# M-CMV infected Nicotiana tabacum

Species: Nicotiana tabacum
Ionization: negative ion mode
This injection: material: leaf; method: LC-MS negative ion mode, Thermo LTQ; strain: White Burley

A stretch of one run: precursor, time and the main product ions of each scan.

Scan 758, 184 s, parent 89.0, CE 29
88.8  100, 70.9  1

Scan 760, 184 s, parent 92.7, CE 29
92.8  100, 77.0  1, 89.9  1

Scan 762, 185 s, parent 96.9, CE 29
96.8  100, 52.7  3, 79.0  1

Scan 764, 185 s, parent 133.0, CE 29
132.9  100, 114.9  2

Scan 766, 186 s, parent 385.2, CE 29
153.0  100, 223.0  93, 205.0  92, 161.0  51, 158.9  8, 178.7  6, 112.8  5

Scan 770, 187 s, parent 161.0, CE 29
116.7  100, 132.9  37, 130.9  35, 100.8  18, 72.8  16, 160.9  15, 96.9  13, 88.7  12, 114.8  11, 142.7  9, 112.9  9, 129.9  6, 102.7  5, 84.9  5, 98.9  5, 58.8  5, 86.6  5, 124.8  5, 131.9  5, 70.8  4

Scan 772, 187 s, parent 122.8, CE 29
122.9  100, 77.7  8, 105.0  3, 90.9  2, 103.8  2, 92.9  1, 94.0  1

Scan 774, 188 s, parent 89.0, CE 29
88.8  100, 74.9  1

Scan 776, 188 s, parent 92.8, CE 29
92.8  100, 90.0  1

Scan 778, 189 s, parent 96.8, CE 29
96.8  100, 52.7  4

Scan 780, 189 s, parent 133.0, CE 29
132.9  100, 114.9  2

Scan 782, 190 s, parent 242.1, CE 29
224.8  100, 225.9  6

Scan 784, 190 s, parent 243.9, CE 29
226.8  100, 226.1  14, 227.8  6

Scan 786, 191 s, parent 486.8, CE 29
242.0  100, 243.9  74, 243.2  17, 225.0  5, 226.8  4

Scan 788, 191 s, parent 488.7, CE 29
243.9  100, 241.8  35, 242.9  14, 244.9  13, 226.9  4

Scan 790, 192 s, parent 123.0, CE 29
122.9  100, 90.8  4, 77.9  4, 59.6  2, 105.0  2, 80.0  2, 58.9  2, 104.1  2, 61.9  1, 93.9  1, 102.9  1

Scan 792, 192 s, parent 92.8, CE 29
92.7  100, 72.9  1, 73.9  1

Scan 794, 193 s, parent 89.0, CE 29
88.9  100, 87.9  24

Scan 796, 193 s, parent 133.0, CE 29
132.9  100, 114.9  2

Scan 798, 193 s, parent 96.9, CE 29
96.7  100, 52.7  3

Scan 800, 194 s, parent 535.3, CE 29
503.3  100, 504.2  23, 517.3  8

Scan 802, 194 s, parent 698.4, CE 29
666.3  100, 667.3  32

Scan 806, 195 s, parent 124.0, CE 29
61.7  100, 79.7  85, 123.9  76, 79.0  15, 105.0  8

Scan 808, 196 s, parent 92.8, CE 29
92.8  100, 71.9  1

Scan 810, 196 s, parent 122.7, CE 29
122.9  100, 90.6  4, 77.8  4, 104.0  3, 59.8  3, 58.6  3, 93.6  2, 102.0  1, 104.9  1

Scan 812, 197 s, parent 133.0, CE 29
132.9  100, 114.9  2

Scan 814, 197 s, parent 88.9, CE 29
88.7  100, 59.0  1

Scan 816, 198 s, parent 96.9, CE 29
96.7  100, 52.6  3

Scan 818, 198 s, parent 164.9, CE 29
146.9  100, 136.9  85, 164.9  34, 148.9  29, 120.8  28, 132.9  26, 136.0  23, 73.8  22, 101.7  17, 74.9  16, 118.7  13, 75.9  12, 100.9  11, 60.7  11, 148.0  10, 132.0  10, 119.8  8, 117.7  7, 102.9  6, 105.8  6, 86.9  6, 59.6  6

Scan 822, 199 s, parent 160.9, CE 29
116.8  100, 132.7  49, 160.9  26, 130.9  22, 72.7  21, 100.9  18, 112.8  10, 142.9  10, 88.8  9, 96.9  9, 114.9  8, 58.9  6, 103.0  4, 129.7  4

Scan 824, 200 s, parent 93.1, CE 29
92.8  100, 91.8  10

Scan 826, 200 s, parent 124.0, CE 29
61.6  100, 79.8  56, 123.8  51, 79.2  31, 104.8  8

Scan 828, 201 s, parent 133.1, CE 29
133.0  100, 114.9  3

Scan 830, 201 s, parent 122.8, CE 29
122.8  100, 90.8  5, 77.8  3, 93.8  3, 59.9  2, 58.7  2, 103.8  2, 104.9  1

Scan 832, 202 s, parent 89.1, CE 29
88.8  100, 87.9  20

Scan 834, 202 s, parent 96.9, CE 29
96.7  100, 52.6  3

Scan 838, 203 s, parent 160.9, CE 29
116.9  100, 132.9  42, 130.9  31, 161.0  26, 72.8  25, 116.3  22, 100.9  18, 112.8  16, 143.0  15, 88.8  13, 96.8  10, 132.2  10, 58.8  9, 114.9  9, 129.8  5, 146.9  4, 70.7  4, 98.9  4

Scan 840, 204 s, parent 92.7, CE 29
92.8  100, 91.9  19

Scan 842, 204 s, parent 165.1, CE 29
165.0  100, 146.8  25, 136.9  21, 148.9  10, 149.8  8, 132.8  6, 73.8  5, 120.9  5, 135.8  5, 100.9  4, 74.9  4, 148.0  3, 103.0  3, 101.8  3, 123.0  3, 131.8  3, 117.8  2, 92.8  2, 59.8  2, 133.8  2, 60.9  2, 134.9  2

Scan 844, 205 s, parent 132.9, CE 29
132.9  100, 114.8  3

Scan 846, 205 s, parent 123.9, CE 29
61.7  100, 123.8  80, 79.6  63, 78.8  16, 104.8  8, 59.7  7, 90.9  5

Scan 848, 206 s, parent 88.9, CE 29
88.7  100, 76.9  1

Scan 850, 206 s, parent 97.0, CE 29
96.7  100, 52.7  3

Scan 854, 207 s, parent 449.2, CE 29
240.9  100, 257.0  64, 239.0  15, 242.0  5, 258.1  4

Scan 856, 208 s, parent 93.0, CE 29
92.7  100, 60.9  1, 89.9  1

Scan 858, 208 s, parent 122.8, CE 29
122.9  100, 104.7  2, 77.8  2, 58.7  2, 103.8  2, 90.7  1, 59.9  1, 94.1  1

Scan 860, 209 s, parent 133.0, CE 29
132.9  100, 115.0  2

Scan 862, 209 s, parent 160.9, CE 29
116.8  100, 130.9  30, 133.0  30, 160.9  22, 72.8  19, 100.7  17, 112.9  12, 132.4  12, 58.7  10, 88.8  10, 142.9  9, 114.9  9, 96.9  8, 129.9  7, 84.8  6, 117.7  5, 70.8  5, 82.8  4, 98.9  4

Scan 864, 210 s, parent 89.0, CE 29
88.8  100, 75.9  1

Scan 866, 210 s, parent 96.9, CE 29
96.8  100, 52.7  3

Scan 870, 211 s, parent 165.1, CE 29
146.9  100, 136.9  95, 164.9  34, 132.9  33, 120.8  33, 148.9  31, 136.0  26, 101.8  21, 74.8  16, 92.8  16, 100.8  16, 73.7  15, 102.8  14, 135.1  13, 134.0  12, 147.9  12, 60.8  12, 75.7  9, 86.8  8, 137.9  8, 131.9  7, 90.9  6

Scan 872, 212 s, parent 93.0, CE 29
92.8  100, 74.1  1

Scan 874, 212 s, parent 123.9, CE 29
61.7  100, 123.9  94, 79.8  70, 79.1  15, 104.8  10, 59.8  6, 90.9  5

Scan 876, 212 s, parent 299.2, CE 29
201.1  100, 183.0  90, 263.2  65, 281.2  41, 219.1  33, 143.0  31, 181.1  29, 165.0  20, 149.0  20, 210.9  18, 193.1  17, 155.0  15, 97.0  10, 282.1  9, 264.2  8, 202.1  8, 139.0  8, 199.1  7, 184.1  7, 157.0  6, 168.8  5

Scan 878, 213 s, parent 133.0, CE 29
133.0  100, 114.7  2

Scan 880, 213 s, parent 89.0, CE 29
88.8  100, 87.9  22

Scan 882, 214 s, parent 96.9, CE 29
96.6  100, 52.6  2

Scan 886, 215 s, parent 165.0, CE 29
136.9  100, 146.8  86, 148.8  38, 165.1  35, 121.0  28, 74.8  27, 136.0  24, 132.9  24, 73.8  16, 92.9  15, 102.0  14, 147.9  13, 101.0  10, 86.7  9, 90.9  8, 102.8  8, 75.8  8, 117.1  7, 121.9  7, 100.2  6, 137.9  6, 117.8  6

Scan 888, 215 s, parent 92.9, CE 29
92.8  100, 72.9  1

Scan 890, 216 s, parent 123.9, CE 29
79.5  100, 61.7  93, 123.8  79, 104.8  11, 90.7  6

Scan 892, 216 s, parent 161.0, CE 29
116.6  100, 132.8  47, 130.8  33, 160.9  19, 72.8  18, 112.8  16, 100.8  11, 143.0  11, 96.8  10, 88.8  9, 58.8  8, 98.9  7, 114.9  6, 84.9  6, 132.1  5, 102.9  5

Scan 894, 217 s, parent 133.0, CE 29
132.8  100, 114.9  2, 101.0  1, 114.0  1, 89.0  1, 88.1  1, 115.9  1, 102.9  1, 100.0  1

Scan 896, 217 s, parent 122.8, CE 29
122.9  100, 77.9  3, 79.6  2, 103.8  2, 90.8  2, 104.7  2, 58.8  2, 94.0  1, 92.9  1, 110.0  1, 59.9  1, 75.0  1
